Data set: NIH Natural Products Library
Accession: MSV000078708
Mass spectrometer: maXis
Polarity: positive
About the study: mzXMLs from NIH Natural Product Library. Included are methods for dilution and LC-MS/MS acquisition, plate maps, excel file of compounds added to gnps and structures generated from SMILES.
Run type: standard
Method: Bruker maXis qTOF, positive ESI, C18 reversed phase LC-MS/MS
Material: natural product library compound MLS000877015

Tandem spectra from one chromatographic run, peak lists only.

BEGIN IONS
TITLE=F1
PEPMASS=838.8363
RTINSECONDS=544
498.911 12
493.323 12
430.908 14
362.933 44
294.939 14
226.951 100
226.836 10
174.932 10
158.964 52
135.001 11
END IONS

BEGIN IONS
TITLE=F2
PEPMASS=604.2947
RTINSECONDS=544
565.272 31
563.269 61
335.065 31
333.068 51
317.052 43
315.060 100
299.031 45
265.966 24
237.110 26
226.955 32
END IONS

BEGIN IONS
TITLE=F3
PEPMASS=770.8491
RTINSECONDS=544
421.257 13
420.890 13
377.323 12
362.926 32
313.332 12
294.945 13
229.129 12
226.950 100
158.962 55
99.054 13
END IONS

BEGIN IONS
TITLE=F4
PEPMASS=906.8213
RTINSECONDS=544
865.672 18
605.908 17
430.917 42
371.152 20
364.940 18
362.927 63
294.945 27
226.952 100
210.996 18
158.965 38
END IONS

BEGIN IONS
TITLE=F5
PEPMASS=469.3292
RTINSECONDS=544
466.441 43
385.177 41
336.150 49
317.134 42
286.036 41
221.965 45
214.165 46
172.119 100
129.987 53
116.056 49
END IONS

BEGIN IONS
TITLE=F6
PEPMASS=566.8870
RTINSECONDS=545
564.386 24
563.376 31
399.197 21
361.873 21
315.987 20
226.951 100
160.968 26
158.965 95
151.106 26
122.093 20
END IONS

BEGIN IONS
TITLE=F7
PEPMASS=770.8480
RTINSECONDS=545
768.597 10
362.925 26
227.950 16
226.952 100
224.934 9
218.933 11
189.108 9
163.078 9
158.965 30
106.955 9
END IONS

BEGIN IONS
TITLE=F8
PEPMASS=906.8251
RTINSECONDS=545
430.917 20
362.926 30
355.113 10
352.892 9
352.298 10
304.169 14
294.942 24
267.044 10
226.952 100
158.963 24
END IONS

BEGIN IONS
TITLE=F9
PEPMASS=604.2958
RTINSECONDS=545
565.268 35
564.275 43
563.276 60
333.070 100
319.037 24
317.045 32
315.057 38
299.026 24
191.141 23
129.985 24
END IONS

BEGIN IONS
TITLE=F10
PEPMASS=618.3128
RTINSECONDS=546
521.231 45
336.078 21
335.067 43
333.069 100
317.057 53
316.059 25
315.055 83
300.033 22
271.074 22
191.131 24
END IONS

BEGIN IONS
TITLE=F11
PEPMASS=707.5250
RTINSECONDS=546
705.492 26
705.478 26
515.882 21
439.161 27
432.927 22
423.139 23
226.952 25
162.938 20
122.095 100
110.137 24
END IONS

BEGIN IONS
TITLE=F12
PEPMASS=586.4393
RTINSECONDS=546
550.867 43
474.318 76
421.291 50
418.248 64
362.191 95
306.128 100
299.281 42
243.850 47
185.054 41
133.097 41
END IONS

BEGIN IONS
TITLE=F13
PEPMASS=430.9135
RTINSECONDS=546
384.275 36
345.912 26
312.294 27
311.294 100
309.296 20
309.270 23
226.954 29
160.965 20
158.964 49
109.033 22
END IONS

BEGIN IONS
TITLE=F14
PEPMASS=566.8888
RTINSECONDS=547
564.369 15
563.379 12
559.302 12
555.074 11
525.391 12
299.311 15
226.954 100
213.123 11
158.964 43
156.935 13
END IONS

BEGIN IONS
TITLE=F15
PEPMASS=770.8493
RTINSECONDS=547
493.256 9
362.925 22
294.936 15
249.052 8
226.952 100
174.125 8
158.962 44
154.125 8
140.082 8
108.081 20
END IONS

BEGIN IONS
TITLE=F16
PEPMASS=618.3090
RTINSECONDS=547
523.223 40
522.232 42
521.225 96
335.068 84
334.067 29
333.070 82
317.049 37
315.057 100
299.026 80
237.109 33
END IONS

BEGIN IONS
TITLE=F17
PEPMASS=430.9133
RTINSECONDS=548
429.316 39
312.305 54
311.293 100
304.238 42
236.197 34
233.801 33
201.111 40
158.965 67
111.083 42
109.102 34
END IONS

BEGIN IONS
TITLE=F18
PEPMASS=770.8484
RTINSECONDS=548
498.910 18
430.907 15
428.651 17
362.928 30
359.887 14
294.943 14
226.952 100
187.134 14
158.961 28
108.080 30
END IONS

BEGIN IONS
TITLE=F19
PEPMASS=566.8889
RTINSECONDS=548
565.385 17
564.379 35
534.269 16
283.272 18
270.237 14
227.960 15
226.954 100
162.933 14
158.962 77
95.054 15
END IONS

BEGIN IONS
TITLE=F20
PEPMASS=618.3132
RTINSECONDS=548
524.233 23
523.225 44
522.229 25
521.231 64
335.072 27
334.072 30
333.065 75
317.057 49
316.060 24
315.056 100
END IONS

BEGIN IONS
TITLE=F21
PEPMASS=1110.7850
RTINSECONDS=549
634.901 27
566.840 22
498.898 32
430.904 29
363.935 24
362.933 25
294.936 21
226.951 100
216.915 22
158.964 31
END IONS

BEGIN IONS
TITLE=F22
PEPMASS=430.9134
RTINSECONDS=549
312.339 25
312.298 38
311.297 100
311.228 22
277.125 26
226.954 25
210.175 30
203.052 27
173.092 31
158.962 67
END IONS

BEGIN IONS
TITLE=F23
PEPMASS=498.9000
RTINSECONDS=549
496.826 36
294.937 42
287.070 37
283.842 35
226.954 54
201.865 40
158.966 100
144.077 38
113.062 34
98.060 38
END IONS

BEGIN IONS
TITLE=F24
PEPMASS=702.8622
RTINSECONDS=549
671.379 25
670.367 25
434.921 24
292.944 22
227.956 34
226.952 100
158.962 66
158.047 23
145.962 21
122.097 35
END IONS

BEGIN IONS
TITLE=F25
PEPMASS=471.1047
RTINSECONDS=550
415.830 55
366.232 49
364.182 45
281.139 46
265.991 58
173.013 45
140.073 50
125.108 55
116.054 100
115.124 51
END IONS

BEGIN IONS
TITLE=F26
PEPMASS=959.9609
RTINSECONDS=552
550.758 43
442.896 53
420.893 50
388.857 49
387.159 43
293.097 46
226.951 100
158.968 52
145.968 55
95.009 46
END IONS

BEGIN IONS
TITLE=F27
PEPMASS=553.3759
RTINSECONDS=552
551.353 84
550.624 100
528.648 50
527.930 64
483.276 36
420.913 35
365.128 41
302.805 35
264.069 42
190.907 50
END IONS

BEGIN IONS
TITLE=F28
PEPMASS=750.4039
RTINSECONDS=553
713.388 6
712.382 16
711.383 40
710.384 35
709.382 100
695.358 16
694.362 19
693.342 28
653.314 8
631.421 8
END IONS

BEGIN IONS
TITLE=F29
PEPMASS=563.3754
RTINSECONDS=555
563.373 100
514.760 24
476.371 26
329.198 32
299.046 32
265.812 26
158.964 29
156.895 26
145.963 29
133.164 32
END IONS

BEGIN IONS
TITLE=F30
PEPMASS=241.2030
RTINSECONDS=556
227.874 37
209.099 42
182.090 32
154.078 38
127.848 42
123.116 100
123.077 46
121.098 46
117.967 51
101.056 42
END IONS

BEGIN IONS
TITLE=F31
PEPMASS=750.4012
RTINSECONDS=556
713.387 13
712.379 29
711.377 47
710.380 48
709.379 100
695.353 18
694.340 11
693.366 33
287.104 10
237.127 11
END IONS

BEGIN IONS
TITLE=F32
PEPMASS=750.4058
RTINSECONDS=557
712.395 17
711.381 26
710.383 54
709.380 100
696.355 16
695.355 30
694.349 13
693.353 25
654.338 11
487.175 16
END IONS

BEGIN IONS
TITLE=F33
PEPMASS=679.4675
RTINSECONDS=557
677.451 90
677.347 98
486.805 86
438.705 90
331.161 94
307.112 100
275.104 86
248.998 88
226.962 92
158.971 98
END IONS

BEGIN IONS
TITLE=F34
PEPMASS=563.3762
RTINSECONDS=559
563.376 100
472.257 25
438.813 21
342.974 25
312.869 23
284.969 23
189.044 25
140.141 31
135.005 23
123.938 33
END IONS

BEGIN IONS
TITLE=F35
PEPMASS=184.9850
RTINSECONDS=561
170.081 51
164.961 47
155.986 57
150.959 56
126.967 91
117.958 60
116.973 100
116.952 45
101.949 72
98.959 90
END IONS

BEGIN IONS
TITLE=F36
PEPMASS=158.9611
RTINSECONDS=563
145.077 73
113.961 100
110.006 84
107.104 73
102.933 82
END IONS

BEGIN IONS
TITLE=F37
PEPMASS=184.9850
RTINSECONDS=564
158.953 48
156.073 48
148.957 50
136.906 60
128.961 45
118.964 43
116.971 100
115.960 45
98.961 83
97.994 48
END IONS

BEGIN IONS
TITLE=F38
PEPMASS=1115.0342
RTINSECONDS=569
874.028 20
206.031 22
197.036 19
196.031 80
195.039 31
194.035 100
192.022 17
176.020 19
133.056 16
107.969 16
END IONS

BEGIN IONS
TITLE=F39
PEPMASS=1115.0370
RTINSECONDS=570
922.036 13
681.542 13
204.039 15
196.030 38
195.040 12
194.033 100
179.006 15
178.022 12
165.978 13
106.950 15
END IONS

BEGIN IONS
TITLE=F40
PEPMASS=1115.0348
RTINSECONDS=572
921.981 11
895.188 11
836.549 14
747.734 13
196.035 11
195.038 20
194.033 100
192.014 15
176.016 10
120.003 13
END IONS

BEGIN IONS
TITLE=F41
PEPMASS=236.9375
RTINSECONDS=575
223.122 45
206.947 100
205.926 44
178.928 52
166.923 39
160.911 52
150.920 69
133.904 49
116.906 54
112.952 38
END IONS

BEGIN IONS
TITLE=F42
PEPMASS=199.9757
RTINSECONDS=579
186.962 55
186.934 43
183.090 47
176.850 48
155.984 46
139.966 47
138.969 92
128.947 100
101.948 42
97.969 84
END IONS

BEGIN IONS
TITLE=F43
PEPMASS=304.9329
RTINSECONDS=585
263.902 92
247.841 46
245.889 36
239.887 53
238.843 40
237.875 100
210.873 37
189.871 50
183.915 48
156.892 47
END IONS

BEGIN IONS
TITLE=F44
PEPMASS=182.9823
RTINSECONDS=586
174.863 4
169.074 28
155.073 41
120.018 31
115.939 33
113.972 40
101.950 39
99.971 26
97.968 100
END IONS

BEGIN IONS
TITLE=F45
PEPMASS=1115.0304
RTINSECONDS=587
983.983 14
616.189 13
575.835 13
310.694 15
196.035 51
195.039 17
194.037 100
192.018 14
177.010 18
104.853 18
END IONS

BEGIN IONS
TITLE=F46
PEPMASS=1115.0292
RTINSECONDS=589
1103.924 14
841.550 19
659.722 12
223.988 13
196.032 48
194.035 100
192.022 11
190.006 19
176.026 15
107.967 14
END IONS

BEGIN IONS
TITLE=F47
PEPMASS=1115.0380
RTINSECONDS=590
918.010 43
840.493 29
433.779 50
202.785 31
196.034 55
195.028 40
194.034 100
182.907 36
176.020 29
129.163 30
END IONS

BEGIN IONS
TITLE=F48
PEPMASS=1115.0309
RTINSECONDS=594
919.072 18
903.948 15
868.599 19
792.627 14
521.287 25
226.006 19
196.033 38
195.023 21
194.035 100
150.988 14
END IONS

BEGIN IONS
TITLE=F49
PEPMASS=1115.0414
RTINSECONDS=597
930.748 24
901.722 24
819.614 30
816.011 30
609.762 37
197.038 32
196.035 28
194.033 100
193.800 32
192.028 26
END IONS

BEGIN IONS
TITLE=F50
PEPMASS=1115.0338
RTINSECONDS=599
944.032 47
931.914 28
830.528 31
822.529 30
748.716 28
196.028 77
194.033 100
155.050 29
139.992 39
136.850 29
END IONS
